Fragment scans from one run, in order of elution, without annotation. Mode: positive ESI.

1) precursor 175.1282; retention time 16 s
70.071: 1000 | 130.101: 152 | 116.076: 125 | 113.078: 119 | 159.082: 54 | 84.086: 53

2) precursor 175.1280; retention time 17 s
70.071: 1000 | 130.101: 165 | 116.076: 144 | 113.075: 130 | 98.064: 107 | 87.000: 72 | 71.075: 70 | 131.023: 62 | 84.086: 60 | 112.092: 54 | 164.993: 54 | 101.013: 53 | 137.037: 48 | 161.033: 46 | 130.041: 43 | 168.006: 43 | 156.979: 42 | 105.009: 42 | 119.026: 42 | 71.055: 41 | 158.097: 40

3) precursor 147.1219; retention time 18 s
84.087: 1000 | 84.051: 386 | 100.118: 93 | 87.049: 83 | 85.091: 60

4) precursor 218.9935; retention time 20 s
147.019: 1000 | 119.024: 915 | 162.998: 818 | 129.008: 645 | 101.013: 571 | 190.992: 537 | 84.965: 336 | 131.024: 304 | 161.033: 302 | 137.033: 261 | 164.996: 257 | 143.024: 231 | 144.987: 224 | 163.999: 194 | 149.016: 175 | 126.977: 163 | 153.014: 155 | 149.035: 138 | 131.008: 129 | 103.011: 125 | 116.992: 114 | 192.992: 111

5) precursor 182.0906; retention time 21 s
91.059: 1000 | 136.081: 702 | 119.054: 569 | 123.049: 508 | 95.054: 490 | 107.054: 163 | 149.035: 95 | 118.069: 89 | 105.050: 85 | 131.023: 77 | 147.049: 74 | 162.998: 65 | 109.069: 62 | 174.988: 51 | 77.046: 45 | 92.062: 42 | 120.055: 40

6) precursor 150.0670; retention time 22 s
105.008: 1000 | 86.998: 960 | 123.019: 567 | 128.024: 500 | 84.050: 282 | 146.034: 234 | 110.014: 230 | 100.029: 217 | 68.988: 201 | 96.994: 176 | 61.017: 148 | 118.039: 147 | 82.019: 122 | 87.033: 104 | 106.009: 101 | 87.999: 93 | 124.020: 93 | 135.034: 93 | 88.995: 74 | 148.138: 72 | 110.039: 70 | 84.965: 66

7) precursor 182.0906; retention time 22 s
91.060: 1000 | 136.080: 835 | 119.054: 662 | 123.049: 587 | 95.055: 482 | 107.054: 166 | 149.035: 123 | 105.050: 108 | 147.048: 89 | 118.069: 71 | 137.085: 68 | 109.069: 64 | 77.045: 64 | 131.024: 63 | 174.988: 57 | 120.058: 55 | 92.062: 53 | 165.059: 51 | 84.086: 42

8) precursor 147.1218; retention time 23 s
84.086: 1000 | 84.050: 616 | 100.117: 363 | 85.093: 159 | 105.009: 81 | 102.062: 72 | 86.999: 69 | 123.020: 62 | 85.053: 59 | 84.964: 57 | 87.050: 52 | 119.055: 51 | 119.025: 40

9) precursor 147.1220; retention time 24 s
84.086: 1000 | 84.051: 756 | 100.117: 519 | 85.095: 225 | 105.008: 137 | 61.018: 111 | 87.032: 103 | 130.056: 65 | 70.070: 59 | 101.120: 55 | 91.063: 51 | 74.031: 49

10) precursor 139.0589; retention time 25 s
93.050: 1000 | 121.044: 531 | 137.049: 509 | 110.040: 402 | 119.040: 354 | 139.055: 248 | 94.049: 160 | 95.065: 129 | 120.041: 75 | 66.040: 74 | 105.008: 66 | 92.029: 61 | 92.062: 59 | 97.046: 58 | 82.045: 51 | 111.041: 40

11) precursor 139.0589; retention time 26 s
93.050: 1000 | 121.045: 665 | 137.050: 607 | 119.039: 309 | 110.039: 301 | 95.067: 138 | 139.055: 122 | 94.050: 119 | 120.042: 105 | 122.048: 74 | 82.046: 72 | 66.041: 60 | 92.028: 50 | 120.025: 43 | 96.072: 42

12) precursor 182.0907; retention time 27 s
91.059: 1000 | 136.080: 627 | 119.054: 588 | 123.049: 457 | 95.055: 400 | 107.054: 225 | 105.050: 152 | 118.070: 87 | 92.063: 71 | 147.049: 68 | 109.070: 57 | 137.084: 57 | 77.045: 50 | 120.059: 48 | 84.087: 41

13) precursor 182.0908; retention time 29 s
91.060: 1000 | 119.054: 611 | 136.081: 610 | 95.054: 475 | 123.049: 461 | 107.054: 188 | 105.050: 135 | 118.070: 69 | 92.062: 64 | 147.049: 62 | 103.059: 56 | 109.070: 52 | 120.057: 50 | 77.045: 40

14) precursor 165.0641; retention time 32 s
95.055: 1000 | 105.050: 496 | 91.059: 427 | 123.048: 423 | 119.054: 364 | 77.044: 264 | 84.966: 155 | 149.050: 138 | 120.087: 120 | 84.088: 103 | 120.063: 72 | 124.057: 65 | 148.044: 64 | 70.070: 58 | 103.063: 57 | 156.980: 55 | 128.052: 54 | 138.971: 53 | 109.071: 52

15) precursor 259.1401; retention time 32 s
84.086: 1000 | 195.116: 541 | 213.128: 356 | 130.054: 274 | 86.102: 270 | 132.106: 196 | 170.086: 185 | 114.059: 111 | 142.055: 105 | 162.066: 88 | 70.071: 70 | 129.105: 66 | 168.109: 65 | 85.088: 63 | 130.092: 61 | 147.081: 61 | 131.023: 60 | 254.060: 59 | 229.042: 54 | 215.144: 51 | 116.074: 51 | 148.065: 50

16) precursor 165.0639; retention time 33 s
95.054: 1000 | 105.050: 539 | 123.050: 392 | 119.055: 314 | 84.965: 277 | 91.059: 268 | 77.045: 251 | 103.058: 136 | 84.087: 107 | 135.035: 83 | 120.061: 75 | 120.087: 69 | 147.048: 67 | 120.984: 62 | 138.991: 62 | 96.056: 60 | 137.034: 48 | 153.047: 46 | 133.055: 45 | 156.974: 44 | 94.047: 43 | 109.069: 41

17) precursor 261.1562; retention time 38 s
86.102: 1000 | 84.087: 923 | 132.105: 349 | 130.055: 341 | 130.091: 259 | 84.050: 199 | 129.108: 141 | 195.118: 133 | 168.107: 120 | 148.067: 108 | 136.081: 106 | 254.060: 102 | 213.126: 99 | 87.102: 97 | 170.089: 96 | 147.080: 92 | 131.059: 82 | 85.091: 81 | 215.144: 73 | 147.020: 68 | 120.085: 66 | 129.009: 65

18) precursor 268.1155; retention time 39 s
136.066: 1000 | 137.050: 273 | 110.077: 193 | 221.170: 137 | 137.113: 111 | 152.061: 95 | 266.188: 71 | 150.061: 41

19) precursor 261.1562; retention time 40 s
86.102: 1000 | 84.087: 969 | 130.054: 454 | 84.050: 286 | 130.090: 191 | 129.106: 174 | 195.116: 167 | 147.117: 138 | 254.061: 136 | 170.085: 97 | 69.077: 90 | 215.143: 88 | 213.128: 84 | 102.061: 78 | 147.019: 74 | 147.082: 70 | 85.090: 66 | 168.108: 64 | 148.063: 59 | 87.104: 54 | 246.087: 53 | 114.060: 52

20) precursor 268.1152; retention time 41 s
136.066: 1000 | 137.051: 293 | 110.076: 202 | 137.113: 152 | 221.168: 139 | 152.062: 100 | 84.086: 53 | 266.190: 47 | 150.060: 47 | 147.118: 44

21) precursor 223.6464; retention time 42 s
162.059: 1000 | 84.086: 273 | 134.064: 190 | 144.049: 169 | 130.092: 164 | 86.103: 140 | 116.054: 131 | 147.119: 111 | 110.076: 89 | 106.069: 69 | 107.056: 69 | 84.049: 67 | 163.061: 66 | 129.107: 59 | 164.039: 56 | 95.067: 52 | 85.034: 43 | 145.052: 41 | 102.060: 40

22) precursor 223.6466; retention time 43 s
162.059: 1000 | 84.086: 356 | 130.092: 281 | 134.064: 216 | 144.051: 126 | 164.039: 102 | 116.054: 99 | 163.061: 94 | 86.102: 91 | 147.116: 87 | 129.109: 83 | 84.051: 74 | 106.071: 63 | 133.055: 48 | 96.049: 42 | 116.078: 41

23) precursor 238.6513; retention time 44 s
136.080: 1000 | 84.087: 551 | 130.090: 377 | 150.059: 361 | 119.054: 321 | 123.049: 273 | 165.058: 270 | 146.063: 259 | 129.108: 222 | 147.118: 197 | 86.101: 171 | 84.050: 160 | 110.076: 132 | 162.057: 114 | 147.049: 111 | 179.059: 95 | 120.056: 92 | 70.070: 90 | 128.112: 76 | 203.054: 74 | 126.058: 74 | 151.062: 71

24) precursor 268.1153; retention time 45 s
136.066: 1000 | 137.051: 254 | 221.169: 121 | 152.061: 80 | 137.112: 73 | 110.077: 42

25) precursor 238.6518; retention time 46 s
136.080: 1000 | 84.087: 316 | 123.050: 307 | 119.054: 300 | 91.059: 259 | 150.058: 234 | 130.092: 231 | 165.059: 214 | 129.106: 144 | 86.102: 115 | 110.076: 111 | 162.060: 103 | 147.118: 96 | 147.050: 95 | 84.050: 93 | 137.086: 81 | 146.064: 72 | 134.065: 69 | 126.059: 53 | 183.119: 53 | 95.065: 52 | 174.058: 51

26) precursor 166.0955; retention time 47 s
120.086: 1000 | 103.059: 749 | 105.050: 113 | 121.089: 85 | 91.060: 73 | 93.075: 65 | 104.062: 59 | 95.055: 53 | 79.060: 49

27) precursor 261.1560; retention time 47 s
86.102: 1000 | 84.086: 635 | 130.091: 344 | 84.050: 289 | 148.064: 211 | 129.105: 174 | 130.056: 169 | 246.092: 143 | 102.060: 107 | 147.114: 90 | 166.077: 64 | 170.084: 60 | 100.025: 59 | 147.020: 59 | 69.075: 53 | 72.088: 52 | 87.105: 49 | 197.133: 48 | 152.109: 45 | 143.022: 43 | 85.090: 42 | 141.110: 42

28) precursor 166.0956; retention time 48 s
120.086: 1000 | 103.059: 756 | 105.050: 112 | 91.060: 80 | 93.075: 78 | 121.089: 74 | 104.063: 65 | 95.055: 56 | 77.044: 43 | 79.060: 42

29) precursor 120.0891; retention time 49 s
103.059: 1000 | 105.050: 819 | 91.060: 437 | 77.044: 277 | 95.055: 259 | 120.086: 187 | 102.050: 107 | 106.054: 85 | 118.071: 82 | 104.060: 67 | 96.057: 54

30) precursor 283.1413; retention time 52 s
152.061: 1000 | 120.085: 408 | 136.081: 282 | 165.059: 167 | 135.035: 123 | 153.060: 95 | 153.048: 88 | 123.048: 85 | 121.088: 64 | 130.092: 63 | 74.066: 62 | 110.075: 58 | 84.086: 54 | 103.060: 46 | 123.098: 45 | 147.049: 43

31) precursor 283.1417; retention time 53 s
152.061: 1000 | 120.085: 616 | 136.080: 420 | 165.059: 243 | 135.035: 135 | 74.065: 120 | 146.065: 116 | 166.091: 116 | 121.088: 108 | 123.097: 101 | 182.083: 98 | 84.086: 95 | 147.047: 90 | 123.048: 88 | 153.044: 87 | 137.083: 82 | 153.065: 75 | 119.056: 74 | 177.059: 72 | 129.106: 68 | 110.076: 66 | 130.091: 64

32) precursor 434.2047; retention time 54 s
169.102: 1000 | 201.071: 690 | 392.181: 529 | 120.085: 361 | 323.160: 351 | 110.076: 296 | 129.105: 292 | 374.173: 268 | 127.091: 248 | 137.050: 239 | 159.116: 191 | 416.181: 188 | 187.148: 186 | 306.130: 158 | 173.093: 155 | 417.168: 155 | 187.114: 149 | 272.147: 148 | 289.174: 145 | 267.185: 141 | 301.169: 138 | 166.090: 137

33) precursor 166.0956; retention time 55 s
120.085: 1000 | 103.059: 775 | 105.050: 123 | 91.059: 77 | 93.075: 69 | 121.089: 69 | 104.063: 56 | 95.054: 55 | 79.060: 44 | 77.044: 44

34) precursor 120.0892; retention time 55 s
103.059: 1000 | 105.050: 715 | 91.060: 518 | 95.055: 383 | 77.044: 359 | 104.063: 146 | 102.051: 127 | 118.069: 107 | 92.064: 64 | 106.052: 43

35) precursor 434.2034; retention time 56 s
169.101: 1000 | 201.074: 696 | 392.181: 516 | 120.086: 476 | 323.158: 429 | 257.201: 395 | 272.147: 350 | 147.117: 330 | 127.090: 301 | 416.181: 297 | 432.275: 291 | 166.091: 272 | 137.050: 265 | 306.133: 260 | 289.173: 257 | 129.106: 256 | 112.117: 231 | 374.171: 215 | 235.061: 212 | 240.175: 201 | 110.076: 186 | 183.118: 186

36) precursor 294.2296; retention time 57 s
206.122: 1000 | 107.054: 307 | 136.079: 250 | 120.086: 225 | 84.085: 125 | 72.087: 124 | 277.195: 104 | 112.116: 76 | 110.075: 73 | 207.124: 68 | 130.092: 67 | 147.119: 63 | 129.107: 61 | 130.052: 50 | 166.091: 50 | 193.107: 49 | 182.089: 47 | 149.064: 45 | 84.051: 44 | 165.057: 44 | 119.056: 43

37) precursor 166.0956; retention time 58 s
120.086: 1000 | 103.059: 741 | 105.050: 117 | 91.060: 79 | 121.089: 73 | 93.075: 64 | 104.063: 55 | 95.055: 47 | 79.060: 47 | 77.045: 44

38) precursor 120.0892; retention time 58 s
103.059: 1000 | 105.050: 823 | 91.060: 516 | 95.054: 446 | 77.044: 361 | 120.085: 190 | 104.062: 177 | 102.052: 144 | 106.053: 106 | 118.070: 84 | 78.048: 51 | 96.055: 43

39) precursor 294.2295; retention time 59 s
206.121: 1000 | 107.054: 318 | 136.081: 312 | 207.125: 177 | 120.086: 126 | 277.195: 122 | 84.086: 115 | 165.059: 98 | 130.055: 86 | 130.090: 82 | 149.062: 69 | 147.117: 65 | 182.086: 64 | 110.076: 55 | 72.088: 53 | 70.072: 41 | 86.103: 41 | 123.049: 40

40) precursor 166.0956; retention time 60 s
120.085: 1000 | 103.059: 746 | 105.050: 111 | 121.089: 78 | 91.060: 73 | 93.075: 69 | 104.063: 49 | 95.054: 49 | 79.060: 47 | 77.045: 46

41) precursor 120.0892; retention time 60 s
103.059: 1000 | 105.049: 862 | 91.060: 565 | 77.044: 339 | 95.054: 316 | 104.062: 155 | 118.069: 127 | 120.085: 115 | 93.075: 57 | 106.052: 42

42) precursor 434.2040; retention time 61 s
169.102: 1000 | 201.073: 671 | 323.161: 463 | 392.178: 391 | 127.092: 277 | 416.182: 230 | 272.145: 202 | 306.133: 201 | 257.202: 173 | 235.060: 147 | 183.117: 147 | 159.064: 146 | 417.173: 140 | 240.175: 140 | 202.076: 131 | 120.085: 121 | 289.173: 118 | 129.108: 116 | 170.105: 108 | 347.159: 102 | 374.167: 102 | 84.087: 92

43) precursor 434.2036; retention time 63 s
169.101: 1000 | 201.074: 861 | 323.158: 590 | 392.181: 440 | 127.091: 362 | 272.147: 348 | 257.201: 293 | 289.173: 289 | 416.180: 286 | 240.175: 208 | 306.131: 202 | 159.064: 196 | 72.087: 183 | 170.105: 182 | 374.173: 177 | 235.061: 176 | 183.115: 162 | 218.098: 156 | 304.116: 155 | 120.085: 149 | 202.077: 144 | 347.161: 143

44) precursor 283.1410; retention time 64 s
120.086: 1000 | 146.065: 212 | 136.079: 179 | 103.059: 139 | 188.074: 135 | 130.093: 91 | 93.076: 88 | 121.089: 85 | 165.059: 83 | 84.087: 78 | 144.084: 78 | 110.075: 74 | 129.106: 54 | 74.069: 50 | 121.072: 45 | 86.102: 43 | 123.047: 42 | 162.095: 41 | 84.048: 41 | 118.069: 41

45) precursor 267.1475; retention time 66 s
120.086: 1000 | 152.063: 181 | 130.090: 115 | 103.059: 102 | 84.085: 101 | 86.102: 101 | 129.105: 96 | 123.051: 94 | 121.091: 73 | 84.048: 53 | 95.052: 50 | 110.073: 50 | 175.126: 48 | 127.095: 46 | 97.083: 46 | 147.119: 44

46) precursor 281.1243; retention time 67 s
120.085: 1000 | 235.184: 185 | 130.091: 100 | 84.085: 93 | 121.090: 74 | 151.126: 70 | 136.080: 66 | 103.059: 64 | 236.185: 55 | 88.045: 49 | 149.025: 48 | 146.063: 48 | 134.102: 47 | 147.115: 46 | 110.078: 45 | 219.191: 44 | 170.063: 41 | 159.094: 41

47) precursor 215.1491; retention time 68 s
116.075: 1000 | 72.086: 384 | 70.071: 295 | 84.087: 226 | 125.076: 189 | 84.966: 161 | 86.101: 84 | 110.075: 69 | 130.084: 66 | 117.080: 62 | 144.088: 61 | 103.061: 55

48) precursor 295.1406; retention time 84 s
120.086: 1000 | 206.118: 156 | 103.059: 149 | 84.087: 141 | 147.115: 97 | 121.088: 81 | 84.050: 76 | 102.060: 75 | 129.108: 73 | 107.053: 66 | 152.066: 50 | 130.095: 50 | 134.064: 43 | 166.078: 43 | 131.059: 41 | 70.072: 40

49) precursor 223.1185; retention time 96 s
120.086: 1000 | 103.057: 144 | 186.092: 122 | 110.075: 76 | 121.087: 62 | 93.075: 55 | 185.085: 54 | 136.937: 51 | 115.056: 48

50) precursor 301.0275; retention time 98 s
186.094: 1000 | 221.063: 604 | 185.088: 407 | 204.038: 194 | 223.059: 171 | 108.074: 152 | 187.097: 147 | 127.054: 131 | 86.101: 131 | 132.106: 86 | 70.070: 84 | 130.091: 84 | 129.105: 81 | 88.044: 76 | 101.076: 70 | 147.115: 66 | 219.053: 60 | 187.148: 59 | 206.032: 54 | 169.068: 46 | 152.067: 45 | 84.088: 44

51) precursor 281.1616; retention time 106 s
136.081: 1000 | 72.087: 565 | 165.059: 476 | 123.048: 201 | 182.085: 191 | 119.053: 151 | 147.048: 120 | 137.083: 118 | 116.078: 63 | 166.078: 57 | 166.063: 57 | 73.090: 52 | 110.077: 49 | 150.082: 49 | 91.060: 45 | 120.086: 44 | 149.050: 44 | 147.116: 41

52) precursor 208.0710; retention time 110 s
162.059: 1000 | 144.048: 565 | 148.043: 156 | 134.065: 110 | 156.978: 98 | 174.988: 77 | 107.054: 57 | 110.077: 56 | 116.055: 54

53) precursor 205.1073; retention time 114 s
146.065: 1000 | 118.070: 994 | 143.078: 550 | 144.085: 513 | 132.085: 386 | 142.070: 289 | 115.059: 242 | 130.070: 240 | 170.065: 217 | 159.096: 198 | 117.064: 160 | 188.075: 128 | 119.074: 92 | 147.066: 90 | 91.059: 60 | 144.053: 55 | 155.064: 52

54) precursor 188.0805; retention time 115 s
118.070: 1000 | 143.077: 908 | 146.065: 389 | 115.058: 348 | 142.068: 292 | 144.084: 250 | 91.060: 235 | 117.065: 169 | 84.086: 161 | 170.064: 119 | 116.064: 107 | 155.064: 104 | 86.101: 68 | 147.066: 45 | 89.043: 41 | 118.952: 41

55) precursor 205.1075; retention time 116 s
146.064: 1000 | 118.070: 985 | 144.085: 542 | 143.077: 482 | 132.086: 312 | 142.070: 232 | 130.069: 202 | 170.064: 189 | 159.097: 170 | 117.063: 159 | 188.076: 156 | 115.059: 152 | 91.059: 72 | 162.060: 68 | 155.064: 65 | 147.068: 65 | 119.074: 63 | 144.049: 50

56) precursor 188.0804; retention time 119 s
118.070: 1000 | 143.077: 872 | 146.064: 431 | 115.059: 409 | 144.085: 285 | 142.070: 258 | 91.059: 185 | 116.065: 148 | 117.066: 131 | 170.065: 88 | 155.066: 78 | 84.086: 73 | 119.075: 51

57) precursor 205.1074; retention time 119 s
146.065: 1000 | 118.070: 936 | 144.085: 482 | 143.077: 437 | 132.085: 318 | 142.070: 230 | 115.059: 201 | 159.097: 176 | 130.070: 172 | 170.064: 153 | 188.075: 144 | 117.064: 126 | 155.065: 58 | 147.068: 57 | 91.060: 55 | 119.073: 52 | 160.081: 42

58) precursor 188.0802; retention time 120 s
118.070: 1000 | 143.078: 910 | 115.059: 453 | 144.085: 364 | 146.065: 323 | 142.069: 282 | 91.060: 232 | 117.062: 228 | 170.063: 132 | 116.064: 103 | 84.086: 72 | 119.074: 56 | 155.066: 52 | 130.091: 43

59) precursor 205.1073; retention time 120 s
146.065: 1000 | 118.070: 952 | 143.078: 483 | 144.085: 451 | 132.086: 302 | 142.070: 234 | 170.064: 186 | 159.096: 185 | 115.059: 167 | 130.069: 154 | 188.075: 133 | 117.063: 118 | 147.067: 71 | 119.074: 53 | 155.065: 52 | 91.060: 52 | 160.081: 41 | 145.088: 41

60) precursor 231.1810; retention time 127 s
86.102: 1000 | 72.086: 195 | 84.087: 186 | 69.076: 130 | 87.106: 70 | 129.106: 56 | 110.080: 54

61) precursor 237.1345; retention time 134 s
120.085: 1000 | 121.089: 170 | 166.090: 161 | 103.058: 94 | 110.076: 83 | 147.118: 83 | 130.090: 71 | 149.061: 55 | 84.086: 51

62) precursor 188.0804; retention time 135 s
118.070: 1000 | 143.077: 727 | 146.064: 371 | 115.059: 305 | 144.085: 264 | 142.070: 240 | 117.064: 193 | 91.060: 172 | 170.065: 92 | 119.074: 65 | 155.066: 64 | 116.065: 60

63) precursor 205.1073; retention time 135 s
118.070: 1000 | 146.065: 994 | 143.077: 508 | 144.085: 457 | 132.086: 346 | 142.070: 230 | 130.070: 208 | 159.096: 198 | 115.059: 187 | 170.064: 177 | 188.075: 169 | 117.064: 140 | 147.068: 75 | 91.060: 62 | 119.073: 58 | 155.065: 57 | 145.089: 43 | 160.080: 42

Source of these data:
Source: Mus musculus
MS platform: impact
Preparation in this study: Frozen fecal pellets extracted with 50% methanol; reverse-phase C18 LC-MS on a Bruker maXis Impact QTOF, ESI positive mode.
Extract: 50% methanol
Latitude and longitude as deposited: 32.84 N, 117.26 W
Time: day 35 post-infection
Health: healthy
Material: feces
Method: LC-MS C18 positive ESI, maXis Impact
Infection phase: post
Treatment: uninfected control
Tags: Chagas, fecal, Trypanosoma cruzi
Repository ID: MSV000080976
